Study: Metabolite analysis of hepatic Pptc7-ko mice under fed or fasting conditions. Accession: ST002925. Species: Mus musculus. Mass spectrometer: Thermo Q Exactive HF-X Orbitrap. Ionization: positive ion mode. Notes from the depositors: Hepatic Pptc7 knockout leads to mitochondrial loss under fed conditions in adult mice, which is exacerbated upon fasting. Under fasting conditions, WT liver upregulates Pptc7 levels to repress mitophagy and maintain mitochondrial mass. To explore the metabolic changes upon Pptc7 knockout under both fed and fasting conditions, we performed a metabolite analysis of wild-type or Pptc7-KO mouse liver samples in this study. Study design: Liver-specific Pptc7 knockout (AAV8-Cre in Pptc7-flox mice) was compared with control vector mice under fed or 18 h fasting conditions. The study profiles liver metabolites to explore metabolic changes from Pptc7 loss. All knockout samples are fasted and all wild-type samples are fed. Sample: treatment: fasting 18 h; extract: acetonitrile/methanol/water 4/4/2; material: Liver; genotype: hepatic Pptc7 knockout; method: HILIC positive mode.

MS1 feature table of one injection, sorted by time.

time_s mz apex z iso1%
731 124.0586 3.6e5 - -
731 597.0098 3.8e6 1 16
731 142.9479 2.1e6 - -
731 456.9650 1.3e6 - -
731 538.9681 1.2e6 1 10
731 761.0155 8.2e5 1 24
731 136.0480 4.8e5 - -
731 140.0680 4.5e5 - -
731 843.0185 3.9e5 1 22
732 228.0215 2.7e6 1 7
732 374.9620 2.1e6 1 7
732 271.9724 9.6e5 - -
732 254.9823 6.4e5 - -
732 686.4376 4.4e5 1 35
732 168.0992 4.2e5 - -
732 270.9772 4.1e5 - -
732 702.9737 4.0e5 - -
732 250.9486 3.4e5 - -
732 266.9225 3.3e5 - -
732 292.9590 4.3e6 1 6
732 164.9298 2.2e6 - -
732 183.9743 1.1e6 - -
732 246.9326 9.1e5 - -
732 620.9710 7.7e5 - -
732 328.9354 4.7e5 - -
733 107.9670 9.3e5 - -
733 100.0872 5.8e5 - -
733 189.9695 6.2e5 - -
733 262.9812 3.4e5 - -
734 344.9838 3.7e5 - -
736 123.9408 6.3e5 - -
736 74.0970 4.0e5 - -
742 389.1312 1.4e6 1 13
744 223.0743 6.3e5 1 6
745 111.0919 3.4e5 1 8
746 106.0865 7.8e5 1 6
746 138.0579 3.3e5 - -
747 111.0555 5.0e5 - -
747 100.0873 3.2e6 1 4
747 88.0761 1.5e6 1 5
747 162.1121 1.2e6 - -
747 101.0713 4.8e5 - -
747 127.9351 4.2e5 - -
748 86.9091 3.8e6 - -
748 74.0970 1.5e6 1 5
748 144.9820 5.8e5 - -
748 721.5056 3.9e5 1 52
748 276.1549 3.9e5 1 12
749 125.9378 9.7e5 - -
749 129.1021 3.6e5 - -
749 288.2891 3.6e5 1 20
749 255.1004 1.5e6 1 9
749 111.0918 4.2e5 - -
750 663.4526 1.5e6 1 53
751 272.0170 4.0e5 - -
753 249.0952 3.0e6 1 11
753 159.6384 1.5e6 - -
753 265.0689 8.3e5 - -
753 142.0860 3.6e5 - -
753 228.1104 3.4e5 - -
753 161.1716 3.4e5 - -
753 182.1146 1.7e6 - -
753 210.0867 7.6e5 - -
753 271.0769 4.7e5 - -
753 159.1043 4.1e5 - -
753 287.0511 3.5e5 - -
753 181.1078 3.4e5 - -
754 160.6303 1.5e6 - -
754 276.1911 3.9e5 - -
754 428.0360 3.3e5 - -
755 161.1300 3.6e6 - -
755 101.0600 3.5e6 - -
755 79.9902 1.6e6 - -
755 159.6369 1.0e6 - -
755 86.0969 3.4e5 - -
755 198.0886 3.3e5 - -
756 238.1102 3.8e5 - -
757 335.0631 5.4e5 - -
758 225.2069 6.6e5 - -
759 186.0521 4.2e5 - -
760 336.0559 2.1e6 1 7
760 352.0302 5.5e5 - -
760 358.0378 4.0e5 - -
760 301.0666 3.7e5 - -
760 263.1109 2.9e6 1 11
760 181.0281 2.2e6 - -
760 160.2642 1.8e6 1 9
760 88.0761 1.3e6 - -
760 242.1260 7.4e5 - -
760 121.0685 6.7e5 - -
760 118.0864 6.3e5 - -
760 285.0928 6.0e5 - -
761 79.9902 2.1e6 - -
761 279.0849 3.8e5 - -
762 74.0606 5.6e5 - -
762 106.0865 8.5e5 - -
763 134.1174 8.3e5 - -
764 124.0869 8.5e5 - -
764 101.0712 5.1e5 - -
764 72.0813 4.3e5 - -
765 118.1227 6.0e5 - -
767 222.0546 5.5e5 - -
767 72.0813 3.8e5 - -
768 274.2734 5.5e5 - -
768 721.5058 5.3e5 1 48
768 222.0045 4.0e5 - -
773 129.1022 4.5e5 1 8
774 164.0079 3.9e6 1 2
774 185.9899 1.1e6 - -
774 205.0345 8.7e5 - -
774 283.0449 7.4e5 - -
774 305.0268 4.2e5 - -
774 179.9819 3.7e5 - -
775 201.9638 4.1e5 - -
775 205.1179 4.1e5 1 8
779 162.1121 1.4e6 1 9
782 112.0871 3.3e6 - -
782 95.0608 9.6e5 1 7
783 106.0865 1.1e6 - -
785 156.0419 1.0e6 1 5
786 111.0555 8.8e5 - -
787 780.5505 4.4e5 1 46
792 425.0438 1.1e6 1 15
794 170.0921 5.4e5 - -
794 204.1227 5.1e5 - -
794 170.0574 4.0e5 - -
799 230.2474 4.1e5 - -
803 196.0731 8.1e5 1 7
804 138.0579 2.4e6 - -
804 108.0559 3.9e5 - -
808 100.0873 3.6e6 1 5
809 249.0631 1.4e6 1 9
809 101.0712 6.1e5 - -
810 151.0864 3.5e5 1 10
815 74.0606 5.6e5 - -
815 88.0761 3.6e6 - -
815 108.0558 4.3e5 - -
817 110.0715 2.1e6 1 6
819 685.4345 5.1e5 - -
820 210.0886 5.5e5 1 10
824 116.1071 3.8e5 - -
834 144.1017 7.6e5 1 9
835 194.0574 7.5e5 1 7
839 345.0774 7.1e5 1 14
848 296.1157 3.6e5 - -
851 246.1557 5.6e5 1 10
857 147.1126 6.7e5 1 6
857 284.0320 1.2e6 1 5
857 222.0288 8.5e5 1 5
857 262.0501 6.2e5 - -
857 367.1386 5.5e5 1 11
857 118.1227 5.2e5 - -
857 362.0091 4.5e5 1 14
857 389.1204 4.2e5 - -
858 130.1590 3.8e5 - -
859 102.0916 2.3e6 1 5
859 120.1019 1.3e6 1 6
859 86.0969 4.1e5 - -
861 132.0766 3.2e6 - -
861 118.0863 1.7e6 - -
868 318.2017 5.8e5 1 11
874 107.9670 3.5e5 - -
882 250.0930 7.8e5 - -
882 298.0963 6.3e5 1 13
892 375.2231 6.0e5 1 17
903 218.1495 1.5e6 1 10
907 232.1400 1.1e6 1 9
921 242.6415 1.0e6 1 5
922 484.2758 1.3e6 1 24
926 357.1219 5.3e5 1 17
931 177.1230 1.2e6 1 8
970 189.1342 1.4e6 - -
973 204.1339 4.5e5 1 8
989 309.1649 3.4e5 1 14
997 126.0219 3.7e5 - -
998 272.1711 5.3e5 1 13
1006 144.9819 1.4e6 1 5
1008 96.0448 4.2e5 - -
1008 130.0974 4.2e5 - -
1026 107.9670 5.7e5 - -
1037 131.0895 3.5e5 - -
1038 111.0919 4.0e5 - -
1039 129.1022 5.4e5 - -
1039 84.0812 3.5e6 1 6
1039 115.0867 3.3e6 1 5
1040 70.0657 2.1e6 1 4
1040 102.0916 1.0e6 1 6
1040 99.0920 7.7e5 1 5
1043 85.0765 3.5e5 - -
1047 124.0869 4.1e5 - -
1064 347.2283 4.3e5 1 14
1068 164.0737 1.1e6 - -
1068 102.0553 6.7e5 1 5
1074 139.0575 3.3e5 - -
1085 113.1075 3.7e5 - -
1086 130.0862 9.0e5 1 7
1086 84.0812 4.4e5 1 8
1086 139.0575 3.4e5 - -
1088 139.0575 3.4e5 - -
1098 139.0575 3.3e5 - -
